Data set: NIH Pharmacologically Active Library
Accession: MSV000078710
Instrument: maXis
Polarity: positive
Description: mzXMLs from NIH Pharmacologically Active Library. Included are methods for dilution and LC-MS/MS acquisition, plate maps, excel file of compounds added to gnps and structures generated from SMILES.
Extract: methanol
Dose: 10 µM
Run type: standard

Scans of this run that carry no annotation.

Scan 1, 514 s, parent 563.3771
m/z (Th)	Height
563.3716	100
561.3832	15
560.8456	11
560.8079	9
560.4877	10
560.4403	9
539.3921	9
499.4066	9
336.8343	12
327.3177	9
325.0998	10
306.7210	9
282.2916	12
251.0708	9
231.1419	9
228.0628	11
174.0915	10
114.0891	9

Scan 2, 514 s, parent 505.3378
m/z (Th)	Height
503.4018	73
467.3860	55
465.3144	68
445.1264	77
420.0111	51
342.2437	59
315.1613	54
314.1589	55
307.2302	59
275.2634	52
243.2020	54
227.1530	56
209.1171	56
164.1178	56
160.1216	60
156.1124	59
156.0875	67
109.1034	100

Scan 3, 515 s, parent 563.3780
m/z (Th)	Height
563.3732	100
561.5043	19
561.3989	50
561.3463	12
560.5036	12
559.3821	13
544.0941	11
521.3729	27
517.3244	13
501.3077	12
465.7506	12
462.3593	12
418.2835	14
340.1666	11
275.1677	14
226.9431	13
148.1206	11
111.0401	11

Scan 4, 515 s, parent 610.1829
m/z (Th)	Height
608.5426	17
608.4221	100
562.3597	19
495.3630	18
415.0382	24
356.0762	19
355.0677	42
326.9675	32
300.0654	18
299.0623	27
286.0113	28
285.0070	44
282.0572	25
281.0512	28
240.0958	18
221.0788	27
203.0629	17
167.0598	29

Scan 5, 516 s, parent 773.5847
m/z (Th)	Height
773.5808	66
771.4969	31
770.5093	21
765.5067	15
566.4307	15
554.8757	16
535.3273	18
355.0746	20
305.1870	20
285.0336	16
226.9563	20
220.1792	20
219.1733	100
216.9250	18
183.0537	15
163.9038	15
163.1123	27
94.0668	26

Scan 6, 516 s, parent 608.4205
m/z (Th)	Height
608.4189	100
606.4153	18
605.9042	23
605.4439	23
536.9083	17
415.0382	25
400.9909	23
356.1302	15
355.0702	49
299.0597	33
285.0070	21
281.0503	19
266.9960	45
239.0979	28
221.0861	20
167.0620	14
149.0458	47
147.0674	25

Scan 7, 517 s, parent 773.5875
m/z (Th)	Height
773.5821	100
771.4760	26
769.8687	23
766.9391	23
608.4192	23
607.3895	19
566.2304	33
563.9089	20
535.3400	29
355.0646	35
345.1624	22
265.9579	19
251.1686	22
231.0694	24
220.1778	23
219.1753	79
215.1319	24
185.1304	21

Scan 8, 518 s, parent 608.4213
m/z (Th)	Height
608.4196	100
605.4226	8
418.9899	5
402.9677	5
400.9785	7
356.0635	6
355.0727	14
301.0582	9
299.0617	9
286.0129	5
285.0093	8
281.0512	8
268.9870	5
239.0968	5
221.0909	12
151.0415	6
149.0445	9
147.0674	6

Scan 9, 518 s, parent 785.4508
m/z (Th)	Height
785.4491	100
783.1919	9
782.5286	15
782.1962	12
735.4927	9
596.6218	8
570.3406	9
531.3655	8
269.1004	9
260.9357	8
233.0796	8
223.0650	9
210.9834	9
123.0975	10
122.0946	11
120.0865	9
109.0919	8
108.0778	9

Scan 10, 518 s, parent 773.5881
m/z (Th)	Height
773.5801	100
771.4910	26
608.4119	29
591.3954	19
535.3312	22
455.2910	23
356.0663	22
317.1147	18
299.0535	38
226.9521	35
220.1776	32
219.1759	73
194.9436	18
185.1158	25
178.9916	19
163.1131	34
116.0705	19
107.0539	21

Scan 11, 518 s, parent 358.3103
m/z (Th)	Height
358.3118	100
343.2846	33
342.2806	55
329.2686	15
328.2763	19
326.2312	13
313.3232	13
311.1814	13
232.1658	16
230.1539	13
197.1339	12
197.1004	12
186.1228	12
167.9853	16
160.1165	12
149.1372	12
118.0624	13
116.0493	14

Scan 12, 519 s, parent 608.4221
m/z (Th)	Height
608.4209	100
605.4112	2
356.0706	2
355.0641	2
326.9691	1
303.0302	2
300.0856	1
299.0651	1
286.0071	2
285.0092	3
283.0445	1
281.0535	1
268.0043	1
267.0021	4
239.0951	1
221.0846	3
149.0467	2
147.0656	2

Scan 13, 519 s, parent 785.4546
m/z (Th)	Height
785.4506	100
783.1808	18
782.1632	12
608.4114	11
597.3896	11
586.4464	12
583.3851	10
293.1411	11
286.2106	9
279.0811	15
251.0832	11
242.9226	12
227.0479	11
226.9548	12
219.1742	14
205.0938	10
122.0948	27
90.9797	9

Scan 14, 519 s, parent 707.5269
m/z (Th)	Height
670.4524	8
608.4537	6
586.4205	8
531.3928	13
531.3768	6
531.3632	12
530.3728	16
475.3162	9
474.3095	34
419.2582	7
418.2505	14
362.1891	20
209.1198	6
164.1228	6
146.0999	6
122.0971	100
108.0797	10
107.0782	6

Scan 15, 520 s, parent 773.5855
m/z (Th)	Height
773.5797	92
772.0065	20
771.4962	15
720.8304	16
608.4232	22
510.3325	18
475.3128	16
355.0598	16
352.8922	15
341.0209	17
305.1866	22
267.0098	20
220.1796	30
219.1747	100
190.1608	16
188.1047	15
184.1350	14
80.9651	21

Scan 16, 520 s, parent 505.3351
m/z (Th)	Height
505.3390	100
503.4256	22
477.4152	14
467.3666	14
465.8404	16
465.3594	17
421.2170	15
315.3165	13
274.1878	14
242.9784	17
225.8947	14
202.0232	13
174.1439	14
155.9780	16
129.9881	15
109.0960	17
107.9680	14
107.0847	17

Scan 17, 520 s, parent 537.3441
m/z (Th)	Height
537.3382	100
535.4652	26
534.4847	34
497.2848	30
493.3536	29
460.8195	28
408.3350	29
381.8051	29
323.2040	27
316.7849	28
312.0665	26
301.2900	27
237.1319	26
197.9702	28
129.9862	31
122.0969	27
83.9944	32
49.9166	30

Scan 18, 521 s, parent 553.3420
m/z (Th)	Height
551.6281	17
551.3876	17
551.3409	14
550.6243	16
499.3065	8
498.2807	46
498.1837	10
497.2773	100
483.2688	10
451.3748	8
443.3221	9
442.2149	27
441.2147	63
334.0999	8
299.1587	9
259.1157	8
172.1195	8
118.0017	7

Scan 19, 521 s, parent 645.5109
m/z (Th)	Height
643.4310	3
642.4160	3
641.4136	3
609.4212	13
608.4174	100
602.4380	3
526.2799	3
513.3703	3
485.9897	3
476.3545	3
474.3267	3
437.2209	3
425.8636	4
418.2488	3
399.1358	3
311.9327	3
309.1165	3
121.1136	4

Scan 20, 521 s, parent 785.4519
m/z (Th)	Height
785.4559	100
783.8912	16
783.6906	24
783.1972	36
782.2020	24
608.4031	19
466.1839	13
279.0845	15
234.1500	13
225.0339	13
203.1573	14
202.1193	13
199.1212	21
198.1213	13
197.1103	13
129.9801	15
124.0908	14
122.0963	24

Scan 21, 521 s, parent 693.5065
m/z (Th)	Height
691.5031	13
691.4522	33
651.3199	13
648.9298	13
475.3232	24
474.3110	23
419.2523	15
362.2100	14
362.1821	19
314.2041	13
233.1825	13
185.1626	13
150.0767	13
122.0947	15
120.0624	13
109.0777	14
108.0821	100
67.9706	12

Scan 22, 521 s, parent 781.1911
m/z (Th)	Height
781.1839	100
779.5117	42
553.8347	30
469.8006	31
359.0729	27
359.0050	29
357.1408	30
286.0421	32
224.0746	31
201.1415	29
196.9548	29
193.1689	27
192.1648	28
177.0210	32
163.1197	28
162.1222	40
142.0412	28
121.9540	30

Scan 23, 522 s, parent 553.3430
m/z (Th)	Height
551.6446	8
551.4678	4
551.3984	7
551.3597	7
550.6274	12
499.2888	8
498.2801	43
497.2790	100
443.2148	6
442.2268	8
441.2175	31
385.1479	6
311.6761	5
265.7866	5
235.0542	5
216.9218	4
186.1334	5
145.1032	4

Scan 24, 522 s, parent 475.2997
m/z (Th)	Height
473.3713	23
473.3431	22
473.3000	16
472.3751	16
429.2948	22
387.2140	20
363.1742	32
318.2103	15
308.1152	30
307.1030	91
251.0451	100
229.2030	14
190.7973	19
175.1564	16
161.1228	14
129.0073	15
121.1005	18
109.1052	17

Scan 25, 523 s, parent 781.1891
m/z (Th)	Height
781.1852	100
778.5686	21
777.5696	23
674.9099	18
626.8482	18
587.3429	20
551.4156	21
530.3421	20
474.3063	41
393.2253	18
324.3283	19
299.0605	19
285.0173	19
263.9888	21
250.1441	18
225.0593	28
200.1406	18
199.1321	23

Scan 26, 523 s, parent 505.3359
m/z (Th)	Height
505.3364	100
503.4106	22
503.3138	23
489.2418	16
467.3276	14
465.3124	17
458.2764	16
435.3916	19
434.2503	19
360.1825	14
227.1437	14
213.1627	18
194.0246	16
185.8945	17
161.0975	14
158.0954	16
149.0009	13
107.0888	15

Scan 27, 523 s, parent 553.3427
m/z (Th)	Height
551.4113	40
551.3358	20
550.6233	16
528.4326	15
518.3517	16
512.8068	16
498.2820	52
497.2786	100
460.9090	18
441.2030	26
425.1972	14
313.1854	24
299.0589	22
278.1699	17
271.1051	16
175.1090	14
172.1143	15
111.1217	18

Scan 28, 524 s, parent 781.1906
m/z (Th)	Height
781.1887	100
779.5213	23
779.5030	33
779.1840	29
778.5709	19
498.2592	19
430.0898	27
359.0626	26
357.0725	31
356.0624	27
355.0646	31
341.0272	21
294.7789	23
268.9805	23
223.0625	34
221.0865	27
150.0499	20
122.0965	32

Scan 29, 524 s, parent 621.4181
m/z (Th)	Height
621.4126	100
619.4375	16
579.4639	14
579.3132	19
578.3361	18
577.3259	15
511.3925	16
413.2791	16
411.1428	21
410.1667	14
409.1529	21
242.9559	28
240.9565	41
173.0791	15
168.9461	14
134.0954	13
94.0714	14
87.9246	15

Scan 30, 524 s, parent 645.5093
m/z (Th)	Height
643.5414	8
643.4146	8
642.4160	10
609.4227	7
608.4186	100
608.1588	11
603.4610	8
601.0482	10
570.3588	10
426.4717	8
312.0100	7
216.9130	8
191.1466	8
189.1104	7
129.9857	9
122.9848	7
114.0869	9
101.0611	7

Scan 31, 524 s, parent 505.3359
m/z (Th)	Height
505.3389	100
503.5063	28
503.4073	57
501.4095	40
466.3281	42
466.2914	26
464.3894	32
445.3400	27
428.6570	26
317.2844	27
276.8040	27
247.2409	26
172.1247	28
131.0840	28
121.0654	28
109.0987	34
107.0867	28
87.0608	29

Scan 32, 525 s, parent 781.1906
m/z (Th)	Height
781.1829	100
779.5084	19
777.5405	11
777.3795	8
754.4554	8
357.0671	19
356.0635	15
355.0684	20
342.0244	9
341.0416	8
341.0159	12
301.0658	9
299.0628	14
297.0900	8
283.0564	7
268.9897	9
223.0609	8
122.0990	10

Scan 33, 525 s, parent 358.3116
m/z (Th)	Height
358.3094	100
344.2860	15
343.2818	10
342.2775	57
329.2617	5
328.2592	12
272.1974	7
260.1740	5
258.1820	5
256.1193	5
246.1780	5
230.1542	7
224.1391	6
217.1358	5
208.9241	5
163.0917	5
146.0614	5
105.0676	5

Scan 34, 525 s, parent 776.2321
m/z (Th)	Height
774.5852	28
773.5858	26
361.0257	18
359.0288	16
356.0676	36
355.0690	100
343.0040	19
341.0178	38
299.0616	40
285.0107	43
282.0548	17
281.0510	36
266.9982	24
225.0424	24
223.0668	26
221.0783	16
219.1759	45
149.0438	23

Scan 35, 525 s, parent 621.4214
m/z (Th)	Height
621.4167	69
619.4538	15
619.3892	18
579.3278	35
578.3328	26
577.3363	47
537.3937	17
411.1461	24
411.1385	15
410.1591	17
409.1569	21
409.1316	24
242.9588	59
241.9599	16
240.9601	100
222.9492	18
170.9390	19
168.9404	15

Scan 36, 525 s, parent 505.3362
m/z (Th)	Height
505.3357	100
503.8324	14
503.4013	14
503.3185	24
473.0026	15
468.3996	15
467.3311	15
456.4717	15
313.2382	14
243.1149	13
229.2001	14
216.0989	15
199.1283	15
183.0939	13
161.0940	13
133.1016	15
121.1027	17
81.0027	19

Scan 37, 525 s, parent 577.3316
m/z (Th)	Height
575.4431	42
575.3808	37
537.4449	27
537.3568	37
535.4051	29
411.1455	35
410.1494	36
409.1422	99
374.3477	28
242.9588	48
241.9671	36
240.9644	100
186.9521	25
184.7782	28
181.0877	26
180.9511	27
168.9382	60
121.1005	28

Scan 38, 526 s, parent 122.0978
m/z (Th)	Height
122.0997	77
120.0842	32
119.0765	48
108.0797	17
107.0726	100
106.0654	61
93.0568	26
92.0477	24
68.0938	30

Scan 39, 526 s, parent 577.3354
m/z (Th)	Height
577.3314	20
540.4550	10
538.4072	10
537.4194	12
535.3927	14
411.1441	16
410.1470	13
409.1514	34
242.9597	29
240.9590	100
222.9458	12
200.7831	10
174.8826	10
173.1341	11
170.9368	11
168.9384	27
108.0859	11
107.0743	10

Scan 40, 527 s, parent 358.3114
m/z (Th)	Height
344.2602	74
343.2851	69
342.2848	60
342.2027	55
338.3441	60
338.1245	69
328.2686	63
290.0516	69
284.2374	63
276.2314	60
271.2263	74
258.1842	55
213.1365	77
210.1254	61
152.0630	87
150.9728	56
116.0537	74
91.8683	100

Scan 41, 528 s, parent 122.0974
m/z (Th)	Height
122.0987	65
120.0842	19
108.0797	20
107.8770	6
107.0991	5
107.0759	81
106.0653	100
103.9466	18
103.0536	30
95.9902	15
94.0637	23
63.0517	33

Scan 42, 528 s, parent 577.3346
m/z (Th)	Height
575.4091	43
537.7565	20
537.4075	22
535.3982	24
411.1476	25
409.1465	45
322.7747	20
317.1746	20
242.9582	68
241.9636	23
240.9583	100
215.1754	20
170.9307	32
168.9418	34
122.1074	22
107.0744	24
58.9362	24
49.9729	23

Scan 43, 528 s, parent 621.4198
m/z (Th)	Height
621.4199	72
581.3483	13
580.3342	13
579.3313	36
577.3295	27
538.3894	13
412.1389	14
411.1482	19
410.1490	18
409.1459	23
340.3549	12
243.9619	14
242.9580	41
240.9593	100
218.9816	13
186.9493	13
170.9343	14
168.9382	12

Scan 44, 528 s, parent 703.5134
m/z (Th)	Height
703.5095	100
701.4354	24
665.3222	21
664.3369	19
645.3599	12
592.3758	19
591.3848	39
589.3031	19
537.3839	16
501.4453	12
459.2452	12
440.2016	12
342.0151	12
336.1695	13
228.1558	25
226.9009	14
173.0766	12
122.1101	12

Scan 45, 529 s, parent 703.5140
m/z (Th)	Height
703.5078	100
701.9648	11
701.4294	23
700.4717	12
666.3240	11
664.3303	21
647.3670	12
646.3823	10
645.3679	70
591.3834	37
590.3027	13
589.2992	21
493.3405	11
479.2643	25
479.2087	10
401.1068	13
281.2057	11
255.1839	12

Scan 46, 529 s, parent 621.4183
m/z (Th)	Height
621.4200	100
619.4127	15
618.4309	13
580.3417	14
580.3267	15
579.3282	60
578.3398	33
577.3295	22
537.3911	16
411.1466	27
410.1391	15
409.1496	27
242.9585	86
240.9596	79
222.9527	14
178.9409	15
133.8812	11
99.8622	12

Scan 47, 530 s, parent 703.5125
m/z (Th)	Height
703.5107	100
701.4289	24
700.9633	13
666.3412	14
664.3539	16
645.3660	23
629.3427	18
592.3849	12
591.3917	29
480.2778	14
479.2478	21
471.2775	11
440.3939	15
351.1596	11
349.1292	12
284.1638	11
274.2175	12
108.9817	11

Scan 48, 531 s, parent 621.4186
m/z (Th)	Height
621.4149	47
619.3873	13
580.3333	14
579.4540	11
579.3334	37
577.3358	37
537.3914	16
412.1558	12
411.1444	19
409.1458	17
243.9505	20
242.9569	64
240.9593	100
196.9421	13
188.9463	16
186.9494	12
170.9375	17
168.9382	30

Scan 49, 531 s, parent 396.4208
m/z (Th)	Height
396.4208	100
340.3579	40
340.1737	11
339.9131	11
280.1987	10
277.1354	10
270.2245	12
264.1734	13
224.1304	10
217.1712	11
214.2227	12
196.1347	11
177.8112	12
147.1242	12
131.1571	10
130.1605	21
130.1198	10
109.0815	10

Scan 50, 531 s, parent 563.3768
m/z (Th)	Height
563.3722	100
561.5054	12
561.3733	32
560.7747	10
559.5311	9
559.4557	10
525.3925	16
522.3837	10
515.3658	9
505.3016	12
469.3697	10
398.1347	11
380.2279	11
282.2747	11
268.3042	9
185.1113	10
124.1153	11
111.0777	10

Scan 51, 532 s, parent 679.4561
m/z (Th)	Height
679.4534	100
677.4426	21
676.4927	16
624.3738	12
512.2692	19
511.2541	11
455.3410	11
455.2030	19
365.2996	11
353.0638	12
348.2449	16
308.1023	10
269.0215	17
244.9646	13
207.0619	12
179.8363	10
165.1058	12
161.1025	12

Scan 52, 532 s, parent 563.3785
m/z (Th)	Height
563.3721	100
561.5093	15
561.3865	13
557.3198	8
537.3223	7
467.3532	9
461.2666	8
331.2102	11
320.1196	8
292.9432	8
292.7252	8
167.1503	8
161.0974	8
150.0839	7
147.1167	9
122.0946	15
108.0796	10
94.0617	8

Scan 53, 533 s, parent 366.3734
m/z (Th)	Height
245.1982	76
228.1404	73
200.1376	97
196.1203	85
184.1091	75
156.1394	69
150.1375	68
149.1368	100
132.0770	92
129.0727	75
128.1023	86
121.1003	66
120.0840	73
116.1024	68
114.0889	66
109.0995	93
107.0868	73
45.0547	76

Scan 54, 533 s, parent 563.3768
m/z (Th)	Height
563.3774	100
561.3936	35
559.5535	12
552.6589	11
545.2307	12
523.3820	10
521.3734	10
519.2941	10
505.3563	10
447.3199	10
371.2691	10
340.2464	14
310.3062	24
310.2123	10
299.3064	10
261.8940	10
219.1786	10
122.0989	13

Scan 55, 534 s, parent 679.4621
m/z (Th)	Height
679.4571	100
677.4624	18
584.7742	11
567.3415	13
489.3161	12
442.2243	11
310.3525	12
305.0877	12
298.1712	11
237.1560	12
181.0955	12
163.0763	11
149.0955	12
146.0732	11
123.1215	11
122.0967	18
122.0594	12
66.0400	13

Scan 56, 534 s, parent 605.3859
m/z (Th)	Height
603.4545	36
603.4065	65
594.8326	26
566.4467	37
564.5078	27
557.4182	28
540.3804	27
539.3876	31
538.3907	80
537.3937	100
491.2772	30
433.7896	26
368.3488	29
341.3744	35
268.0331	30
185.1380	25
175.1615	27
108.0837	26

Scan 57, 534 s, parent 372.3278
m/z (Th)	Height
372.3299	100
357.2985	45
356.2845	40
341.7202	25
329.2750	21
246.1808	45
245.1763	23
241.1263	22
232.9543	23
226.1127	28
207.0953	24
196.1203	23
190.7971	25
182.1066	29
179.0763	24
170.1042	28
114.9131	29
109.1020	27

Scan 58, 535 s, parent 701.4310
m/z (Th)	Height
701.4319	60
699.4726	28
699.4350	30
697.9517	27
647.4297	26
646.3593	36
645.3649	100
644.3553	67
627.1920	28
591.3777	34
589.2954	34
537.3926	26
497.2841	35
479.2660	27
367.1432	31
228.1707	26
228.1497	29
124.0531	21

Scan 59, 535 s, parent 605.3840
m/z (Th)	Height
603.4205	23
571.7047	14
563.4096	25
545.4666	16
539.4034	14
539.3895	21
538.3984	41
537.3879	100
495.3667	16
403.3177	14
401.1901	18
345.7832	15
299.0554	13
255.1550	13
170.0551	13
140.0839	14
111.1133	15
94.0675	15

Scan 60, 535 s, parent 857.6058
m/z (Th)	Height
857.6054	16
854.5635	15
853.6180	11
823.5712	10
802.5681	13
795.4963	18
785.5826	11
757.5261	24
756.4996	38
755.4985	100
728.4836	17
727.5016	14
537.3942	12
479.2823	11
340.3900	10
275.0781	11
243.1439	16
115.0775	12

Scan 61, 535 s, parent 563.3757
m/z (Th)	Height
563.3737	100
561.4082	27
539.3266	12
522.3514	12
521.3829	25
493.4416	11
477.0801	15
473.1410	14
310.3094	11
309.3194	12
236.1429	10
226.9483	13
222.1056	13
186.8836	11
159.0101	11
147.0323	12
145.0960	12
101.1071	12

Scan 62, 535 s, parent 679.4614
m/z (Th)	Height
679.4555	100
677.5580	14
677.4471	17
677.1194	13
675.4322	12
647.7539	12
610.4973	13
455.2053	13
441.8649	12
392.9569	14
358.0628	12
287.8863	13
224.9563	13
212.1120	12
205.1582	14
150.1303	13
122.0925	13
120.0589	25

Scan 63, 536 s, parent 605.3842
m/z (Th)	Height
605.3820	48
603.4085	37
602.4130	24
572.3050	26
567.4682	22
565.4379	20
564.4458	20
561.3541	19
560.3835	22
538.3887	19
537.3927	100
474.2461	20
389.3360	19
369.2172	21
221.0837	21
179.0021	25
177.0715	22
111.1155	20

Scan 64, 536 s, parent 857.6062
m/z (Th)	Height
857.6061	36
853.5986	22
853.5579	24
759.5021	20
758.5104	22
757.5059	22
756.5110	53
755.6216	20
755.5010	100
542.4283	20
538.3985	19
499.3352	19
490.9385	18
407.1844	21
357.0733	18
355.0716	19
331.8086	20
329.1457	21

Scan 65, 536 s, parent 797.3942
m/z (Th)	Height
797.3844	100
795.5226	31
794.5410	23
793.5475	25
686.4597	40
685.4387	26
663.4603	31
537.3802	22
487.3423	20
415.2197	22
409.7793	20
356.0635	27
302.0575	23
240.9600	22
226.9610	20
136.1129	50
122.0970	19
101.0631	19

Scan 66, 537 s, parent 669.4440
m/z (Th)	Height
667.8052	72
667.7875	60
667.3840	77
666.5192	69
629.4526	91
537.3886	100
502.2748	86
496.2712	62
485.3058	55
425.4492	62
296.3360	68
232.9092	54
209.1113	72
195.1381	55
175.1408	73
159.9704	58
159.0605	62
133.0902	63

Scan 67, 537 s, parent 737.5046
m/z (Th)	Height
737.4994	100
735.9712	28
735.4710	30
735.1630	27
734.8123	21
730.5187	16
720.4299	16
665.4149	19
648.3980	15
645.3406	15
537.3771	19
531.3422	19
495.2564	15
460.3840	17
387.2574	20
329.0879	18
271.1577	19
135.0051	19

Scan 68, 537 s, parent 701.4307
m/z (Th)	Height
701.4249	44
699.4508	28
699.0048	17
681.6857	21
647.3550	21
646.3696	40
645.3676	100
644.3314	23
591.3871	29
479.2729	19
439.1984	29
282.0208	18
265.9038	17
228.1494	29
171.1524	17
169.0834	17
158.9682	18
120.0647	17

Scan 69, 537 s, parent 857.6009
m/z (Th)	Height
857.6122	39
833.8798	20
822.0596	18
804.1996	21
791.2706	19
758.5197	35
757.5067	32
756.5040	89
755.5049	100
754.5057	19
727.4937	19
617.4764	20
537.4017	18
475.3869	21
388.8062	18
226.9469	36
198.1300	21
177.1113	19

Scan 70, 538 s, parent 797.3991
m/z (Th)	Height
797.3954	100
795.5358	62
794.0274	25
793.8423	26
793.7302	25
686.5113	26
466.2963	26
463.3310	38
422.2289	29
287.0195	26
269.0383	25
225.0359	25
211.0325	26
193.0143	54
136.1108	45
122.0985	49
102.9951	29
50.0067	28

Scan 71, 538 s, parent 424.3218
m/z (Th)	Height
424.3223	100
408.2054	19
396.3301	20
369.2720	32
368.2599	26
366.2938	19
312.1985	30
260.2461	22
256.1706	22
255.1618	21
220.1615	20
219.1629	20
213.1136	21
203.1330	19
164.1102	18
161.0775	22
153.8577	19
135.1208	21

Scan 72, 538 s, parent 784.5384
m/z (Th)	Height
782.9953	13
781.5177	17
701.4538	14
697.6374	11
663.4471	11
551.3248	23
520.3163	11
482.3160	11
474.8143	13
255.1522	11
219.1762	11
209.0797	11
173.1202	13
123.0965	22
122.0988	100
107.0748	26
106.0698	12
97.0992	11

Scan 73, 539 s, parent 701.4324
m/z (Th)	Height
699.4615	27
647.3715	20
646.3698	47
645.3634	100
591.3756	47
559.3006	22
554.3177	17
499.2687	20
497.2844	20
495.2662	25
479.2607	32
355.0567	18
281.1958	16
228.1497	38
226.9533	27
193.0945	16
148.0866	16
129.9882	27

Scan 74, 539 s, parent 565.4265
m/z (Th)	Height
565.4186	60
563.3756	100
562.4040	14
558.0258	15
541.4026	16
538.8421	18
525.4111	18
524.4081	16
523.4090	17
523.3624	16
522.3962	21
471.3640	15
309.3338	16
283.2856	16
282.2770	16
280.1655	15
162.0591	15
106.0718	15
